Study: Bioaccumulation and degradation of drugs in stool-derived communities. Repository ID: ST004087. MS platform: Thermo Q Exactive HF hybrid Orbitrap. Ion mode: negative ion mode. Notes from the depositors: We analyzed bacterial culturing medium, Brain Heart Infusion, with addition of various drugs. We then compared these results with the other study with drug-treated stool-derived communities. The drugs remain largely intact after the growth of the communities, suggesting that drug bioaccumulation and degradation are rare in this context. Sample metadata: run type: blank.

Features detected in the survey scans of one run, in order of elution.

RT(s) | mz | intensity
93 | 337.012 | 5.0e4
93 | 286.996 | 4.9e4
93 | 206.988 | 3.7e4
93 | 393.019 | 3.7e4
93 | 431.034 | 3.3e4
93 | 248.999 | 3.2e4
93 | 305.216 | 2.5e5
93 | 319.231 | 1.2e5
93 | 180.973 | 1.2e5
93 | 137.024 | 8.8e4
93 | 189.017 | 5.5e4
93 | 305.005 | 4.4e4
93 | 238.913 | 3.8e4
93 | 212.998 | 2.8e4
93 | 189.076 | 2.8e4
93 | 409.031 | 2.3e4
93 | 254.990 | 6.0e4
93 | 201.018 | 4.6e4
93 | 151.001 | 4.3e4
93 | 401.006 | 3.2e4
93 | 185.082 | 3.1e4
93 | 443.035 | 2.8e4
93 | 167.016 | 2.7e4
93 | 427.022 | 2.5e4
93 | 245.023 | 4.1e4
93 | 427.041 | 4.1e4
93 | 387.010 | 3.6e4
93 | 192.993 | 3.6e4
93 | 431.052 | 3.0e4
93 | 423.029 | 2.9e4
93 | 202.928 | 2.4e4
93 | 457.032 | 2.2e4
94 | 180.066 | 8.2e4
94 | 115.003 | 4.8e4
94 | 306.219 | 4.5e4
94 | 345.038 | 4.1e4
94 | 345.018 | 3.9e4
94 | 435.028 | 3.6e4
94 | 357.019 | 3.2e4
94 | 273.000 | 3.0e4
94 | 247.020 | 2.8e4
94 | 242.176 | 2.5e4
94 | 173.023 | 5.5e4
94 | 195.029 | 4.2e4
94 | 192.023 | 4.0e4
94 | 157.050 | 3.4e4
94 | 146.024 | 2.5e4
94 | 118.040 | 2.3e4
94 | 133.008 | 2.2e4
94 | 252.994 | 3.7e4
94 | 407.034 | 3.2e4
94 | 359.034 | 3.1e4
94 | 243.007 | 3.1e4
94 | 399.046 | 2.7e4
94 | 449.044 | 2.5e4
95 | 112.981 | 1.1e5
95 | 141.016 | 7.2e4
95 | 157.011 | 4.6e4
95 | 351.028 | 4.5e4
95 | 399.010 | 4.1e4
95 | 365.007 | 3.6e4
95 | 389.026 | 3.3e4
95 | 112.963 | 2.4e5
95 | 165.019 | 1.2e5
95 | 175.981 | 3.6e4
95 | 461.044 | 2.3e4
95 | 166.996 | 2.3e4
95 | 106.040 | 3.9e4
96 | 142.995 | 5.7e4
96 | 265.031 | 4.2e4
96 | 349.030 | 3.5e4
96 | 200.950 | 3.1e4
96 | 124.954 | 2.9e4
96 | 112.989 | 7.2e4
96 | 137.024 | 6.4e4
96 | 187.002 | 3.7e4
96 | 385.013 | 3.5e4
96 | 361.032 | 3.2e4
96 | 157.050 | 2.8e4
96 | 189.076 | 2.5e4
96 | 363.009 | 2.3e4
97 | 431.016 | 3.6e4
97 | 125.005 | 3.3e4
97 | 293.025 | 3.2e4
97 | 377.044 | 3.1e4
97 | 273.000 | 2.5e4
97 | 132.990 | 2.2e4
97 | 161.002 | 3.0e4
97 | 164.996 | 2.8e4
97 | 77.004 | 2.4e4
98 | 175.061 | 5.5e4
98 | 153.030 | 4.3e4
98 | 164.016 | 4.1e4
98 | 299.033 | 2.5e4
98 | 189.040 | 9.8e4
98 | 256.921 | 2.9e4
98 | 409.050 | 2.8e4
98 | 443.035 | 2.4e4
98 | 330.958 | 2.2e4
98 | 479.035 | 2.2e4
